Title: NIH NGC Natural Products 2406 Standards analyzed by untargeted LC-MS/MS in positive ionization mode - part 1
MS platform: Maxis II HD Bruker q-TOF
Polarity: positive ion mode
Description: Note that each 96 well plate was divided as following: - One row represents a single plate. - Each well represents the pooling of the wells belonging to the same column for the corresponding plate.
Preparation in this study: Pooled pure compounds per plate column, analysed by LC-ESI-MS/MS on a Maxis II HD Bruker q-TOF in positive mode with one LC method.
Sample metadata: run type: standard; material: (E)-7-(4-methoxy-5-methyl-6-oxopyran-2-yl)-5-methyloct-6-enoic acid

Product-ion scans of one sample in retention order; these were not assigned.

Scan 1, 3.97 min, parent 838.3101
```
picco 149.063: 66
picco 151.039: 66
picco 175.041: 150
picco 189.059: 67
picco 205.050: 127
picco 243.101: 118
picco 273.113: 84
picco 309.076: 732
picco 310.081: 180
picco 335.131: 71
picco 337.077: 95
picco 355.092: 62
picco 356.086: 53
picco 363.129: 63
picco 365.141: 398
picco 366.146: 61
picco 393.135: 999
picco 394.133: 157
```

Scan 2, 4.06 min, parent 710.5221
```
picco 125.056: 17
picco 128.144: 396
picco 129.148: 34
picco 144.138: 18
picco 308.259: 19
picco 423.323: 46
picco 424.339: 60
picco 425.355: 16
picco 594.433: 104
picco 595.440: 22
picco 692.508: 26
picco 710.521: 999
```

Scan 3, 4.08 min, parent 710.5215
```
picco 121.100: 34
picco 125.060: 28
picco 125.096: 40
picco 128.143: 594
picco 129.148: 47
picco 143.073: 49
picco 308.259: 50
picco 379.302: 37
picco 423.318: 112
picco 424.332: 45
picco 594.435: 128
picco 595.438: 37
picco 692.510: 66
picco 693.522: 30
picco 710.521: 999
```

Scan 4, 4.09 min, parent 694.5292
```
picco 125.058: 36
picco 128.143: 697
picco 129.147: 42
picco 139.112: 49
picco 183.102: 40
picco 253.181: 30
picco 422.263: 30
picco 424.346: 59
picco 694.525: 999
```

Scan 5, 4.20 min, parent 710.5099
```
picco 98.059: 44
picco 280.264: 311
picco 281.267: 78
picco 308.258: 489
picco 309.262: 75
picco 379.296: 302
picco 380.302: 67
picco 423.323: 999
picco 424.324: 215
picco 692.500: 79
picco 710.507: 79
```

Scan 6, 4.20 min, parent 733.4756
```
picco 86.097: 418
picco 129.104: 229
picco 152.066: 116
picco 173.130: 170
picco 219.132: 144
picco 280.264: 419
picco 281.267: 110
picco 308.260: 558
picco 309.263: 118
picco 320.179: 118
picco 379.296: 393
picco 380.303: 121
picco 423.323: 999
picco 424.325: 275
picco 476.311: 150
picco 520.331: 151
picco 575.375: 136
picco 619.401: 248
```

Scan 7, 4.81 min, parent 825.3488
```
picco 105.033: 196
picco 109.065: 23
picco 131.085: 14
picco 145.096: 18
picco 158.106: 13
picco 159.079: 18
picco 161.097: 20
picco 171.079: 23
picco 173.130: 25
picco 183.120: 34
picco 201.128: 78
picco 211.108: 29
picco 229.123: 60
picco 230.127: 15
picco 247.130: 43
picco 475.171: 17
picco 703.305: 14
picco 825.345: 999
```

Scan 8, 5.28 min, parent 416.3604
```
picco 79.023: 999
picco 97.066: 82
picco 97.100: 139
picco 109.101: 135
picco 114.091: 108
picco 121.101: 151
picco 128.106: 108
picco 133.105: 74
picco 139.150: 88
picco 149.132: 181
picco 163.143: 73
picco 184.174: 179
picco 296.304: 103
picco 303.301: 139
picco 304.310: 89
picco 321.307: 110
picco 338.344: 392
picco 339.348: 81
```

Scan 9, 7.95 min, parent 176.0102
```
picco 86.002: 268
picco 86.964: 61
picco 95.010: 999
picco 96.004: 169
picco 104.013: 100
picco 116.007: 194
picco 118.992: 53
picco 125.013: 100
picco 146.006: 72
```

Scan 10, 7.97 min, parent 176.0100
```
picco 77.916: 80
picco 86.003: 225
picco 86.994: 125
picco 95.008: 999
picco 96.003: 71
picco 104.016: 624
picco 116.007: 401
picco 118.947: 60
picco 118.990: 82
picco 136.957: 80
```
